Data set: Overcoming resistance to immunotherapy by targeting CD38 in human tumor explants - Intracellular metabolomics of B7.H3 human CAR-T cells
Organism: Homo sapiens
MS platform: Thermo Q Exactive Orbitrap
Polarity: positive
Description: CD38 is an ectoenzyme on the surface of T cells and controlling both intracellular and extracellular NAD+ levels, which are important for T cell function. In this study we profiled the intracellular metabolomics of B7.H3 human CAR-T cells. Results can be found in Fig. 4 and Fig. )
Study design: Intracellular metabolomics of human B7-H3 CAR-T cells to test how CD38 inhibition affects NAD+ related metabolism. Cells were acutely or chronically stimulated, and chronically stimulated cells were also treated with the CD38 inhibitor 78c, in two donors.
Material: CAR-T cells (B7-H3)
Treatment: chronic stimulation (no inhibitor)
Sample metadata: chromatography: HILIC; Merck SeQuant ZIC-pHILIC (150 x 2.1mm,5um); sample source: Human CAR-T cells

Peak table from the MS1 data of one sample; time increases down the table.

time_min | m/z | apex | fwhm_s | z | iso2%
4.53 | 181.108 | 1.2e6 | 12 | - | -
4.53 | 138.103 | 1.1e6 | 21 | - | -
4.53 | 150.103 | 1.1e6 | 13 | - | -
4.53 | 115.087 | 1.0e6 | 14 | - | -
4.53 | 182.129 | 1.0e6 | 12 | - | -
4.53 | 177.114 | 9.8e5 | 12 | - | -
4.53 | 128.082 | 8.4e5 | 16 | - | -
4.53 | 259.129 | 7.5e5 | 20 | - | -
4.53 | 168.077 | 7.4e5 | 20 | - | -
4.53 | 145.097 | 7.2e5 | 21 | - | -
4.53 | 142.098 | 6.8e5 | 16 | - | -
4.53 | 192.077 | 6.6e5 | 12 | - | -
4.53 | 161.082 | 6.5e5 | 14 | - | -
4.53 | 153.077 | 6.3e5 | 21 | - | -
4.53 | 281.113 | 5.5e5 | 16 | - | -
4.53 | 85.028 | 5.0e5 | 27 | - | -
4.53 | 141.102 | 3.5e5 | 12 | - | -
4.53 | 146.093 | 3.0e5 | 10 | - | -
4.53 | 221.122 | 2.8e5 | 41 | - | -
4.55 | 164.118 | 1.0e6 | 12 | - | -
4.55 | 269.098 | 3.7e5 | 42 | - | -
4.55 | 247.115 | 2.6e5 | 15 | - | -
4.57 | 202.091 | 4.4e5 | 22 | - | -
4.57 | 468.135 | 4.2e5 | 19 | - | -
4.59 | 252.098 | 4.1e5 | 43 | - | -
4.59 | 117.080 | 3.0e5 | 13 | - | -
4.59 | 257.150 | 2.9e5 | 22 | - | -
4.59 | 289.034 | 2.8e5 | 13 | - | -
4.59 | 191.129 | 2.8e5 | 17 | - | -
4.59 | 265.130 | 2.5e5 | 19 | - | -
4.59 | 235.093 | 2.4e5 | 16 | - | -
4.61 | 219.136 | 5.3e5 | 20 | - | -
4.61 | 117.082 | 4.7e5 | 10 | - | -
4.61 | 236.103 | 2.5e5 | 45 | - | -
4.63 | 151.098 | 2.3e6 | 14 | - | -
4.63 | 194.104 | 1.1e6 | 12 | - | -
4.63 | 155.093 | 1.1e6 | 14 | - | -
4.63 | 169.109 | 1.1e6 | 8 | - | -
4.63 | 156.077 | 1.1e6 | 14 | - | -
4.63 | 206.103 | 1.0e6 | 13 | - | -
4.63 | 126.103 | 1.0e6 | 20 | - | -
4.63 | 165.077 | 9.7e5 | 15 | - | -
4.63 | 205.109 | 9.5e5 | 14 | - | -
4.63 | 192.087 | 9.1e5 | 7 | - | -
4.63 | 217.120 | 9.1e5 | 9 | - | -
4.63 | 164.093 | 9.1e5 | 14 | - | -
4.63 | 180.113 | 8.7e5 | 23 | - | -
4.63 | 232.119 | 8.2e5 | 13 | - | -
4.63 | 197.104 | 8.2e5 | 12 | - | -
4.63 | 234.135 | 7.3e5 | 10 | - | -
4.63 | 176.093 | 7.1e5 | 20 | - | -
4.63 | 178.109 | 7.1e5 | 9 | - | -
4.63 | 115.063 | 6.7e5 | 14 | - | -
4.63 | 244.119 | 6.6e5 | 12 | - | -
4.63 | 195.124 | 6.6e5 | 13 | - | -
4.63 | 141.077 | 6.6e5 | 15 | - | -
4.63 | 189.114 | 6.5e5 | 15 | - | -
4.63 | 205.090 | 5.7e5 | 15 | - | -
4.63 | 166.073 | 5.6e5 | 13 | - | -
4.63 | 250.130 | 5.5e5 | 17 | - | -
4.63 | 216.124 | 5.3e5 | 22 | - | -
4.63 | 116.079 | 4.8e5 | 12 | - | -
4.63 | 273.146 | 4.8e5 | 10 | - | -
4.63 | 230.145 | 4.7e5 | 8 | - | -
4.63 | 142.061 | 4.6e5 | 22 | - | -
4.63 | 235.119 | 4.6e5 | 10 | - | -
4.63 | 218.153 | 4.5e5 | 23 | - | -
4.63 | 187.098 | 4.5e5 | 16 | - | -
4.63 | 237.135 | 4.0e5 | 8 | - | -
4.63 | 173.083 | 3.8e5 | 17 | - | -
4.63 | 262.130 | 3.8e5 | 13 | - | -
4.63 | 156.113 | 3.5e5 | 10 | - | -
4.63 | 136.048 | 3.3e5 | 14 | - | -
4.63 | 271.130 | 3.3e5 | 20 | - | -
4.63 | 298.140 | 3.2e5 | 9 | - | -
4.63 | 231.135 | 3.2e5 | 10 | - | -
4.63 | 243.050 | 3.0e5 | 23 | - | -
4.63 | 253.130 | 2.9e5 | 24 | - | -
4.63 | 176.082 | 2.9e5 | 26 | - | -
4.63 | 246.098 | 2.6e5 | 21 | - | -
4.63 | 228.124 | 2.5e5 | 13 | - | -
4.63 | 154.045 | 2.4e5 | 49 | - | -
4.65 | 179.093 | 1.7e6 | 14 | - | -
4.65 | 193.109 | 1.7e6 | 14 | - | -
4.65 | 402.115 | 1.6e6 | 13 | 1 | -
4.65 | 167.093 | 1.3e6 | 14 | - | -
4.65 | 352.064 | 1.1e6 | 15 | - | -
4.65 | 118.082 | 1.1e6 | 13 | - | -
4.65 | 123.067 | 9.6e5 | 14 | - | -
4.65 | 202.109 | 9.3e5 | 14 | - | -
4.65 | 500.152 | 7.4e5 | 12 | 1 | -
4.65 | 165.066 | 6.4e5 | 29 | - | -
4.65 | 218.148 | 5.7e5 | 22 | - | -
4.65 | 328.140 | 5.5e5 | 22 | - | -
4.65 | 315.119 | 5.2e5 | 215 | - | -
4.65 | 271.045 | 4.8e5 | 27 | - | -
4.65 | 233.163 | 4.4e5 | 13 | - | -
4.65 | 168.150 | 3.6e5 | 39 | - | -
4.65 | 355.113 | 2.8e5 | 31 | - | -
4.65 | 308.124 | 2.7e5 | 17 | - | -
4.65 | 295.092 | 2.6e5 | 32 | - | -
4.65 | 325.152 | 2.3e5 | 28 | - | -
4.65 | 333.019 | 2.3e5 | 13 | - | -
4.67 | 334.113 | 1.4e6 | 9 | - | -
4.67 | 209.104 | 8.2e5 | 6 | - | -
4.67 | 183.124 | 6.0e5 | 21 | - | -
4.67 | 134.071 | 5.6e5 | 9 | - | -
4.67 | 225.135 | 5.0e5 | 23 | - | -
4.67 | 169.134 | 4.7e5 | 34 | - | -
4.67 | 135.055 | 3.3e5 | 14 | - | -
4.67 | 298.112 | 3.1e5 | 34 | - | -
4.67 | 310.129 | 2.4e5 | 37 | - | -
4.69 | 392.119 | 2.1e6 | 20 | 1 | -
4.69 | 327.011 | 1.6e6 | 17 | 1 | -
4.69 | 300.069 | 7.3e5 | 15 | - | -
4.69 | 289.038 | 6.6e5 | 20 | - | -
4.69 | 255.109 | 4.2e5 | 20 | - | -
4.69 | 139.067 | 3.9e5 | 16 | - | -
4.71 | 436.109 | 1.7e6 | 20 | - | -
4.71 | 235.069 | 4.1e5 | 21 | - | -
4.71 | 306.082 | 3.8e5 | 23 | - | -
4.71 | 289.042 | 3.7e5 | 15 | - | -
4.73 | 241.155 | 1.7e6 | 28 | - | -
4.73 | 162.113 | 7.8e5 | 27 | - | -
4.73 | 298.086 | 2.3e5 | 5 | - | -
4.75 | 193.084 | 3.9e5 | 17 | - | -
4.75 | 246.117 | 3.3e5 | 27 | - | -
4.75 | 230.085 | 2.6e5 | 37 | - | -
4.77 | 272.076 | 2.9e5 | 46 | - | -
4.80 | 155.045 | 1.8e6 | 29 | - | -
4.80 | 463.159 | 9.1e5 | 16 | - | -
4.80 | 270.109 | 5.9e5 | 23 | - | -
4.80 | 295.140 | 5.4e5 | 41 | - | -
4.80 | 229.108 | 5.2e5 | 29 | - | -
4.80 | 306.156 | 3.1e5 | 34 | - | -
4.80 | 215.139 | 2.6e5 | 22 | - | -
4.80 | 242.158 | 2.4e5 | 21 | - | -
4.82 | 231.124 | 8.3e5 | 17 | - | -
4.82 | 175.117 | 7.2e5 | 15 | - | -
4.82 | 113.023 | 3.0e5 | 31 | - | -
4.82 | 437.112 | 2.9e5 | 20 | - | -
4.82 | 338.108 | 2.3e5 | 8 | - | -
4.84 | 144.081 | 4.3e5 | 15 | - | -
4.84 | 270.133 | 3.7e5 | 22 | - | -
4.86 | 114.073 | 8.1e5 | 16 | - | -
4.86 | 149.060 | 4.0e5 | 12 | - | -
4.86 | 199.091 | 3.9e5 | 32 | - | -
4.86 | 400.244 | 3.6e5 | 73 | - | -
4.86 | 190.087 | 2.7e5 | 16 | - | -
4.88 | 152.108 | 1.3e6 | 17 | - | -
4.88 | 103.054 | 9.7e5 | 16 | - | -
4.88 | 229.155 | 7.0e5 | 19 | - | -
4.88 | 174.107 | 4.3e5 | 16 | - | -
4.88 | 305.077 | 3.3e5 | 24 | - | -
4.88 | 110.078 | 3.2e5 | 14 | - | -
4.88 | 127.098 | 2.6e5 | 14 | - | -
4.88 | 207.113 | 2.5e5 | 15 | - | -
4.90 | 98.071 | 2.2e6 | 6 | - | -
4.90 | 151.098 | 1.8e6 | 6 | - | -
4.90 | 179.093 | 1.5e6 | 5 | - | -
4.90 | 181.109 | 9.6e5 | 6 | - | -
4.90 | 126.103 | 9.3e5 | 6 | - | -
4.90 | 156.077 | 9.2e5 | 5 | - | -
4.90 | 167.093 | 8.8e5 | 7 | - | -
4.90 | 169.109 | 8.7e5 | 5 | - | -
4.90 | 118.065 | 8.2e5 | 17 | - | -
4.90 | 139.098 | 7.8e5 | 8 | - | -
4.90 | 206.104 | 7.0e5 | 10 | - | -
4.90 | 103.087 | 7.0e5 | 8 | - | -
4.90 | 217.120 | 5.9e5 | 8 | - | -
4.90 | 211.119 | 4.3e5 | 6 | - | -
4.90 | 131.082 | 4.1e5 | 14 | - | -
4.90 | 414.246 | 4.0e5 | 17 | - | -
4.90 | 192.124 | 3.2e5 | 7 | - | -
4.90 | 225.135 | 3.1e5 | 6 | - | -
4.90 | 201.114 | 3.1e5 | 16 | - | -
4.90 | 102.066 | 3.1e5 | 9 | - | -
4.90 | 214.109 | 2.7e5 | 10 | - | -
4.90 | 192.113 | 2.6e5 | 6 | - | -
4.90 | 216.196 | 2.5e5 | 22 | - | -
4.90 | 250.191 | 2.5e5 | 29 | - | -
4.90 | 159.077 | 2.3e5 | 16 | - | -
4.90 | 262.130 | 2.3e5 | 9 | - | -
4.92 | 176.120 | 5.5e5 | 19 | - | -
4.92 | 129.110 | 5.3e5 | 16 | - | -
4.92 | 129.109 | 3.7e5 | 17 | - | -
4.92 | 176.052 | 3.0e5 | 16 | - | -
4.94 | 169.085 | 9.8e5 | 13 | - | -
4.94 | 140.079 | 9.5e5 | 17 | - | -
4.94 | 217.140 | 9.0e5 | 17 | - | -
4.94 | 199.116 | 6.4e5 | 15 | - | -
4.94 | 178.118 | 6.1e5 | 16 | - | -
4.94 | 220.077 | 4.4e5 | 14 | - | -
4.94 | 176.176 | 2.7e5 | 13 | - | -
4.94 | 178.086 | 2.3e5 | 10 | - | -
4.96 | 301.103 | 9.3e5 | 20 | - | -
4.96 | 158.045 | 8.9e5 | 16 | - | -
4.96 | 158.090 | 8.5e5 | 17 | - | -
4.96 | 309.127 | 6.4e5 | 50 | - | -
4.96 | 338.098 | 2.4e5 | 12 | - | -
4.98 | 146.081 | 7.1e5 | 49 | - | -
4.98 | 176.124 | 3.6e5 | 15 | - | -
5.02 | 287.087 | 1.6e6 | 44 | 1 | -
5.02 | 127.050 | 1.0e6 | 35 | - | -
5.02 | 290.087 | 8.8e5 | 78 | - | -
5.02 | 286.187 | 3.5e5 | 13 | - | -
5.02 | 222.088 | 2.7e5 | 28 | - | -
5.04 | 231.108 | 3.6e5 | 23 | - | -
5.04 | 198.113 | 2.4e5 | 33 | - | -
5.06 | 294.155 | 2.1e6 | 43 | - | -
5.06 | 213.104 | 5.0e5 | 12 | - | -
5.06 | 174.057 | 3.4e5 | 56 | - | -
5.08 | 291.082 | 4.5e5 | 12 | - | -
5.08 | 193.061 | 2.8e5 | 80 | - | -
5.08 | 188.105 | 2.6e5 | 13 | - | -
5.10 | 189.074 | 1.1e6 | 16 | - | -
5.10 | 335.071 | 9.6e5 | 31 | - | -
5.10 | 276.144 | 9.5e5 | 41 | 1 | -
5.10 | 232.094 | 7.9e5 | 23 | - | -
5.10 | 113.035 | 6.0e5 | 31 | - | -
5.10 | 172.072 | 2.9e5 | 27 | - | -
5.10 | 174.149 | 2.6e5 | 76 | - | -
5.10 | 158.081 | 2.3e5 | 60 | - | -
5.11 | 123.055 | 1.5e6 | 24 | - | -
5.11 | 189.087 | 7.5e5 | 56 | - | -
5.11 | 175.072 | 5.9e5 | 41 | - | -
5.11 | 120.102 | 3.7e5 | 14 | - | -
5.11 | 158.110 | 2.5e5 | 8 | - | -
5.13 | 157.097 | 2.3e6 | 5 | - | -
5.13 | 138.103 | 2.2e6 | 5 | - | -
5.13 | 178.109 | 2.2e6 | 5 | - | -
5.13 | 232.119 | 2.2e6 | 5 | - | -
5.13 | 152.082 | 2.2e6 | 7 | - | -
5.13 | 206.104 | 2.2e6 | 5 | - | -
5.13 | 126.066 | 2.2e6 | 6 | - | -
5.13 | 144.113 | 2.1e6 | 5 | - | -
5.13 | 161.082 | 2.1e6 | 5 | - | -
5.13 | 126.103 | 2.1e6 | 5 | - | -
5.13 | 184.108 | 2.0e6 | 6 | - | -
5.13 | 164.093 | 2.0e6 | 5 | - | -
5.13 | 165.077 | 1.9e6 | 5 | - | -
5.13 | 176.092 | 1.9e6 | 34 | - | -
5.13 | 177.114 | 1.9e6 | 5 | - | -
5.13 | 205.109 | 1.9e6 | 5 | - | -
5.13 | 188.093 | 1.8e6 | 5 | - | -
5.13 | 191.093 | 1.8e6 | 5 | - | -
5.13 | 165.114 | 1.8e6 | 6 | - | -
5.13 | 164.082 | 1.8e6 | 6 | - | -
5.13 | 234.135 | 1.7e6 | 5 | - | -
5.13 | 145.097 | 1.7e6 | 5 | - | -
5.13 | 279.059 | 1.7e6 | 6 | - | -
5.13 | 156.077 | 1.7e6 | 6 | - | -
5.13 | 183.124 | 1.6e6 | 5 | - | -
5.13 | 138.066 | 1.6e6 | 7 | - | -
5.13 | 209.104 | 1.6e6 | 5 | - | -
5.13 | 115.087 | 1.6e6 | 5 | - | -
5.13 | 204.125 | 1.6e6 | 5 | - | -
5.13 | 148.087 | 1.6e6 | 6 | - | -
5.13 | 139.087 | 1.6e6 | 6 | - | -
5.13 | 192.087 | 1.5e6 | 5 | - | -
5.13 | 141.077 | 1.5e6 | 5 | - | -
5.13 | 178.098 | 1.5e6 | 5 | - | -
5.13 | 216.124 | 1.5e6 | 5 | - | -
5.13 | 125.082 | 1.5e6 | 8 | - | -
5.13 | 197.104 | 1.5e6 | 6 | - | -
5.13 | 250.130 | 1.4e6 | 5 | - | -
5.13 | 182.093 | 1.4e6 | 6 | - | -
5.13 | 195.124 | 1.4e6 | 6 | - | -
5.13 | 259.130 | 1.4e6 | 3 | - | -
5.13 | 222.135 | 1.4e6 | 3 | - | -
5.13 | 249.135 | 1.4e6 | 5 | - | -
5.13 | 247.130 | 1.4e6 | 5 | - | -
5.13 | 195.088 | 1.4e6 | 5 | - | -
5.13 | 233.114 | 1.4e6 | 5 | - | -
5.13 | 246.135 | 1.4e6 | 5 | - | -
5.13 | 223.119 | 1.3e6 | 5 | - | -
5.13 | 180.113 | 1.3e6 | 5 | - | -
5.13 | 142.098 | 1.2e6 | 5 | - | -
5.13 | 236.114 | 1.2e6 | 5 | - | -
5.13 | 117.066 | 1.2e6 | 6 | - | -
5.13 | 229.120 | 1.2e6 | 3 | - | -
5.13 | 134.071 | 1.2e6 | 5 | - | -
5.13 | 194.093 | 1.2e6 | 6 | - | -
5.13 | 187.099 | 1.2e6 | 5 | - | -
5.13 | 128.082 | 1.2e6 | 6 | - | -
5.13 | 219.124 | 1.1e6 | 5 | - | -
5.13 | 173.082 | 1.1e6 | 5 | - | -
5.13 | 153.077 | 1.1e6 | 6 | - | -
5.13 | 168.077 | 1.1e6 | 6 | - | -
5.13 | 244.119 | 1.1e6 | 5 | - | -
5.13 | 130.098 | 1.1e6 | 6 | - | -
5.13 | 190.098 | 1.0e6 | 5 | - | -
5.13 | 243.098 | 1.0e6 | 6 | - | -
5.13 | 256.130 | 1.0e6 | 5 | - | -
5.13 | 214.109 | 1.0e6 | 5 | - | -
5.13 | 172.108 | 1.0e6 | 5 | - | -
5.13 | 231.135 | 9.9e5 | 3 | - | -
5.13 | 142.061 | 9.8e5 | 5 | - | -
5.13 | 196.108 | 9.7e5 | 6 | - | -
5.13 | 264.146 | 9.4e5 | 5 | - | -
5.13 | 221.115 | 9.4e5 | 3 | - | -
5.13 | 235.130 | 9.4e5 | 5 | - | -
5.13 | 124.051 | 9.3e5 | 5 | - | -
5.13 | 271.130 | 9.2e5 | 6 | - | -
5.13 | 286.140 | 9.2e5 | 5 | - | -
5.13 | 243.136 | 9.2e5 | 5 | - | -
5.13 | 183.088 | 9.1e5 | 5 | - | -
5.13 | 235.119 | 9.0e5 | 5 | - | -
5.13 | 225.135 | 8.5e5 | 5 | - | -
5.13 | 131.082 | 8.4e5 | 5 | - | -
5.13 | 210.134 | 8.3e5 | 5 | - | -
5.13 | 221.104 | 8.1e5 | 7 | - | -
5.13 | 251.124 | 8.1e5 | 15 | - | -
5.13 | 219.099 | 8.1e5 | 5 | - | -
5.13 | 208.108 | 8.1e5 | 7 | - | -
5.13 | 228.124 | 7.7e5 | 6 | - | -
5.13 | 241.119 | 7.7e5 | 6 | - | -
5.13 | 230.140 | 7.5e5 | 5 | - | -
5.13 | 162.103 | 7.4e5 | 6 | - | -
5.13 | 209.140 | 7.3e5 | 6 | - | -
5.13 | 216.087 | 7.2e5 | 10 | - | -
5.13 | 222.099 | 7.2e5 | 5 | - | -
5.13 | 230.104 | 7.2e5 | 6 | - | -
5.13 | 258.135 | 7.2e5 | 12 | - | -
5.13 | 224.103 | 7.1e5 | 50 | - | -
5.13 | 272.125 | 7.0e5 | 5 | - | -
5.13 | 298.141 | 6.8e5 | 6 | - | -
5.13 | 121.076 | 6.6e5 | 19 | - | -
5.13 | 108.056 | 6.5e5 | 7 | - | -
5.13 | 244.130 | 6.4e5 | 8 | - | -
5.13 | 169.097 | 6.4e5 | 14 | - | -
5.13 | 284.124 | 6.3e5 | 42 | - | -
5.13 | 259.093 | 6.2e5 | 24 | - | -
5.13 | 185.102 | 6.2e5 | 14 | - | -
5.13 | 203.093 | 6.2e5 | 6 | - | -
5.13 | 156.113 | 6.1e5 | 8 | - | -
5.13 | 198.124 | 5.8e5 | 6 | - | -
5.13 | 313.151 | 5.7e5 | 6 | - | -
5.13 | 135.067 | 5.6e5 | 6 | - | -
5.13 | 177.077 | 5.3e5 | 7 | - | -
5.13 | 270.109 | 5.1e5 | 6 | - | -
5.13 | 252.108 | 5.0e5 | 10 | - | -
5.13 | 239.114 | 4.8e5 | 8 | - | -
5.13 | 240.098 | 4.7e5 | 59 | - | -
5.13 | 176.082 | 4.6e5 | 6 | - | -
5.13 | 160.087 | 4.5e5 | 7 | - | -
5.13 | 241.129 | 4.3e5 | 8 | - | -
5.13 | 154.061 | 4.3e5 | 5 | - | -
5.13 | 283.141 | 4.1e5 | 6 | - | -
5.13 | 125.108 | 3.8e5 | 42 | - | -
5.13 | 293.124 | 3.5e5 | 22 | - | -
5.13 | 135.055 | 3.5e5 | 13 | - | -
5.13 | 237.098 | 3.4e5 | 16 | - | -
5.13 | 265.130 | 3.3e5 | 8 | - | -
5.13 | 285.156 | 3.0e5 | 23 | - | -
5.15 | 85.076 | 1.4e6 | 5 | - | -
5.15 | 103.087 | 6.8e5 | 8 | - | -
5.15 | 273.109 | 5.1e5 | 27 | - | -
5.15 | 186.088 | 4.4e5 | 34 | - | -
5.15 | 158.124 | 4.4e5 | 12 | - | -
5.15 | 148.066 | 3.1e5 | 47 | - | -
5.17 | 112.084 | 5.4e5 | 15 | - | -
5.17 | 287.141 | 4.4e5 | 10 | - | -
5.17 | 148.054 | 3.6e5 | 55 | - | -
5.17 | 160.122 | 2.6e5 | 14 | - | -
5.17 | 181.061 | 2.4e5 | 30 | - | -
5.19 | 158.111 | 4.0e5 | 14 | - | -
5.19 | 226.069 | 3.6e5 | 20 | - | -
5.19 | 185.084 | 3.4e5 | 19 | - | -
5.19 | 395.093 | 2.4e5 | 8 | - | -
5.21 | 331.131 | 8.7e5 | 12 | - | -
5.21 | 285.126 | 3.3e5 | 8 | - | -
5.21 | 98.097 | 3.1e5 | 19 | - | -
5.21 | 295.158 | 3.0e5 | 42 | - | -
5.21 | 352.067 | 2.4e5 | 13 | - | -
5.23 | 314.088 | 1.4e6 | 9 | - | -
5.23 | 248.094 | 7.1e5 | 15 | - | -
5.23 | 202.095 | 6.3e5 | 23 | - | -
5.23 | 313.092 | 6.3e5 | 10 | - | -
5.23 | 310.148 | 4.4e5 | 6 | - | -
5.23 | 184.061 | 4.4e5 | 29 | - | -
5.23 | 103.039 | 2.7e5 | 30 | - | -
5.25 | 102.055 | 1.8e6 | 44 | - | -
5.25 | 252.034 | 1.5e6 | 55 | - | -
5.25 | 124.039 | 8.0e5 | 20 | - | -
5.25 | 210.115 | 6.1e5 | 7 | - | -
5.25 | 244.082 | 5.4e5 | 27 | - | -
5.25 | 422.167 | 3.5e5 | 15 | - | -
5.25 | 251.038 | 3.5e5 | 52 | - | -
5.25 | 193.088 | 3.1e5 | 7 | - | -
5.25 | 334.075 | 2.9e5 | 35 | - | -
5.25 | 159.115 | 2.6e5 | 7 | - | -
5.27 | 185.056 | 2.1e6 | 15 | - | -
5.27 | 203.103 | 1.6e6 | 26 | - | -
5.27 | 247.092 | 1.5e6 | 23 | - | -
5.27 | 123.081 | 1.4e6 | 16 | - | -
5.27 | 159.028 | 1.3e6 | 14 | - | -
5.27 | 262.165 | 1.0e6 | 22 | - | -
5.27 | 173.083 | 9.7e5 | 20 | - | -
5.27 | 111.092 | 9.2e5 | 9 | - | -
